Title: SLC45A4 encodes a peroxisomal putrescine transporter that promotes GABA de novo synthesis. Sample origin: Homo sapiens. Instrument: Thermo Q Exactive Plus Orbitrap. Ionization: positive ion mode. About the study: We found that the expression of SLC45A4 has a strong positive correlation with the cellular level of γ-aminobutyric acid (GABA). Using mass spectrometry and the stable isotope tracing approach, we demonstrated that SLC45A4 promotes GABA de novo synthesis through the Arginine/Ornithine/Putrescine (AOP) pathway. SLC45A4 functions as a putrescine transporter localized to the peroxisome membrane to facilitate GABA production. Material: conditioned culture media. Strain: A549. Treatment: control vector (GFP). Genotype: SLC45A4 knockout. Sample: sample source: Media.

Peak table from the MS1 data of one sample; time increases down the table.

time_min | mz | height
5.24 | 416.286 | 5.9e4
5.24 | 680.442 | 5.8e4
5.24 | 503.330 | 5.2e4
5.24 | 355.233 | 3.9e4
5.25 | 307.186 | 1.1e5
5.25 | 328.212 | 9.9e4
5.25 | 459.304 | 8.2e4
5.25 | 178.986 | 5.9e4
5.25 | 169.170 | 5.7e4
5.25 | 209.138 | 5.0e4
5.25 | 332.183 | 4.2e4
5.25 | 268.175 | 4.0e4
5.25 | 368.254 | 3.9e4
5.25 | 138.030 | 5.3e4
5.25 | 241.116 | 4.7e4
5.26 | 123.044 | 9.5e4
5.26 | 174.149 | 5.4e4
5.26 | 91.055 | 4.8e4
5.26 | 214.984 | 4.7e4
5.26 | 194.997 | 5.7e4
5.26 | 119.049 | 4.9e4
5.26 | 267.180 | 4.7e4
5.27 | 208.935 | 5.6e4
5.27 | 155.154 | 3.8e4
5.28 | 297.217 | 1.2e5
5.28 | 221.078 | 5.2e4
5.28 | 395.239 | 4.9e4
5.28 | 147.044 | 4.8e4
5.28 | 138.055 | 2.2e5
5.28 | 193.002 | 1.4e5
5.28 | 520.333 | 9.7e4
5.28 | 694.422 | 8.3e4
5.28 | 282.119 | 6.9e4
5.28 | 207.018 | 6.7e4
5.28 | 608.386 | 5.1e4
5.28 | 220.044 | 4.6e4
5.28 | 344.207 | 4.4e4
5.29 | 432.281 | 2.2e5
5.29 | 476.307 | 1.6e5
5.29 | 672.409 | 1.0e5
5.29 | 564.359 | 6.7e4
5.29 | 289.162 | 3.9e4
5.29 | 185.165 | 7.8e4
5.29 | 141.102 | 4.7e4
5.29 | 607.373 | 4.5e4
5.29 | 148.039 | 4.2e4
5.31 | 628.383 | 1.5e5
5.31 | 562.343 | 1.6e5
5.31 | 540.330 | 1.2e5
5.31 | 650.897 | 9.2e4
5.31 | 672.911 | 7.0e4
5.32 | 606.370 | 1.4e5
5.32 | 496.304 | 9.5e4
5.32 | 163.100 | 7.3e4
5.32 | 518.317 | 1.2e5
5.32 | 474.291 | 8.9e4
5.32 | 301.205 | 8.0e4
5.32 | 345.231 | 7.0e4
5.32 | 322.213 | 6.9e4
5.32 | 323.197 | 5.4e4
5.32 | 738.448 | 5.1e4
5.32 | 716.435 | 4.9e4
5.33 | 584.357 | 1.5e5
5.33 | 650.396 | 1.4e5
5.33 | 120.102 | 4.0e4
5.33 | 226.045 | 4.0e4
5.33 | 126.066 | 3.8e4
5.33 | 101.071 | 1.5e5
5.33 | 305.158 | 4.6e4
5.34 | 250.058 | 3.9e4
5.35 | 107.967 | 1.5e5
5.35 | 177.038 | 6.6e4
5.36 | 149.084 | 3.9e4
5.38 | 253.044 | 9.0e4
5.38 | 240.152 | 5.7e4
5.38 | 203.995 | 4.1e4
5.38 | 157.083 | 4.0e4
5.38 | 430.265 | 4.9e4
5.38 | 177.112 | 4.9e4
5.39 | 452.278 | 5.3e4
5.39 | 232.047 | 5.2e4
5.39 | 174.113 | 1.5e5
5.39 | 261.131 | 1.0e5
5.41 | 226.165 | 4.8e4
5.42 | 245.099 | 9.6e4
5.42 | 318.264 | 5.1e4
5.42 | 247.004 | 3.9e4
5.42 | 178.123 | 1.8e5
5.42 | 280.954 | 5.7e4
5.43 | 202.994 | 1.7e5
5.43 | 199.039 | 9.7e4
5.43 | 309.217 | 6.8e4
5.43 | 184.057 | 6.2e4
5.43 | 166.055 | 5.1e4
5.43 | 289.126 | 4.1e4
5.43 | 154.005 | 3.9e4
5.43 | 128.954 | 1.3e5
5.43 | 200.034 | 1.2e5
5.43 | 262.982 | 8.7e4
5.43 | 76.076 | 4.5e4
5.43 | 576.911 | 4.1e4
5.43 | 213.153 | 4.1e4
5.44 | 206.078 | 9.0e4
5.44 | 186.995 | 4.6e4
5.45 | 597.912 | 1.2e5
5.45 | 141.983 | 6.9e4
5.45 | 183.062 | 6.3e4
5.45 | 619.882 | 5.7e4
5.45 | 206.027 | 5.5e4
5.45 | 96.056 | 4.4e4
5.45 | 256.024 | 4.4e4
5.45 | 595.935 | 3.8e4
5.45 | 185.021 | 7.2e4
5.45 | 124.024 | 5.8e4
5.45 | 239.978 | 5.4e4
5.46 | 120.091 | 5.2e4
5.47 | 115.075 | 1.5e5
5.47 | 166.051 | 9.9e4
5.47 | 579.908 | 4.9e4
5.47 | 146.019 | 3.9e4
5.47 | 214.988 | 2.3e5
5.47 | 139.018 | 4.1e4
5.48 | 256.014 | 6.5e4
5.48 | 267.144 | 3.8e4
5.49 | 183.161 | 4.9e4
5.49 | 242.053 | 4.7e4
5.50 | 160.097 | 1.1e5
5.50 | 111.017 | 4.5e4
5.50 | 159.113 | 4.4e4
5.50 | 144.040 | 1.1e5
5.50 | 158.012 | 7.0e4
5.50 | 98.976 | 3.9e4
5.52 | 133.983 | 2.5e5
5.52 | 119.085 | 4.2e4
5.52 | 158.097 | 4.1e4
5.53 | 250.995 | 5.1e4
5.53 | 227.991 | 5.3e4
5.53 | 495.314 | 4.2e4
5.54 | 186.062 | 1.4e5
5.54 | 240.180 | 5.1e4
5.55 | 210.019 | 5.3e4
5.55 | 121.040 | 4.7e4
5.55 | 341.252 | 4.6e4
5.55 | 119.086 | 4.4e4
5.56 | 275.110 | 8.7e4
5.56 | 203.934 | 5.5e4
5.56 | 204.123 | 2.5e5
5.56 | 335.181 | 5.5e4
5.56 | 415.278 | 4.2e4
5.57 | 167.049 | 1.4e5
5.57 | 148.004 | 1.1e5
5.57 | 205.143 | 4.0e4
5.58 | 162.907 | 1.8e5
5.59 | 169.986 | 1.7e5
5.59 | 446.260 | 4.0e4
5.60 | 127.123 | 7.0e4
5.60 | 225.072 | 1.1e5
5.61 | 123.079 | 6.0e4
5.61 | 201.073 | 1.0e5
5.61 | 267.180 | 4.3e4
5.62 | 224.149 | 4.9e4
5.62 | 201.026 | 4.6e4
5.62 | 155.076 | 4.0e4
5.62 | 90.055 | 1.2e5
5.62 | 200.237 | 4.1e4
5.63 | 139.988 | 1.7e5
5.63 | 265.177 | 1.4e5
5.63 | 181.015 | 5.7e4
5.63 | 233.100 | 4.4e4
5.63 | 319.136 | 3.9e4
5.63 | 208.118 | 3.9e4
5.64 | 218.034 | 5.5e4
5.64 | 253.128 | 5.2e4
5.64 | 154.005 | 4.1e4
5.64 | 401.207 | 1.2e5
5.64 | 184.046 | 9.6e4
5.64 | 119.085 | 4.1e4
5.64 | 636.417 | 4.0e4
5.64 | 579.909 | 3.9e4
5.65 | 402.233 | 5.6e4
5.65 | 174.014 | 9.6e4
5.65 | 269.045 | 5.6e4
5.65 | 213.160 | 4.0e4
5.66 | 141.066 | 4.5e4
5.66 | 180.095 | 4.3e4
5.68 | 197.968 | 1.5e5
5.68 | 198.952 | 5.5e4
5.68 | 269.979 | 5.1e4
5.68 | 178.881 | 1.1e5
5.68 | 123.941 | 5.2e4
5.68 | 284.990 | 4.4e4
5.68 | 192.123 | 4.2e4
5.69 | 119.085 | 3.8e4
5.69 | 118.075 | 6.4e4
5.70 | 189.988 | 9.7e4
5.71 | 144.048 | 1.7e5
5.71 | 227.944 | 6.6e4
5.72 | 205.962 | 1.7e5
5.72 | 121.088 | 1.5e5
5.72 | 144.927 | 1.4e5
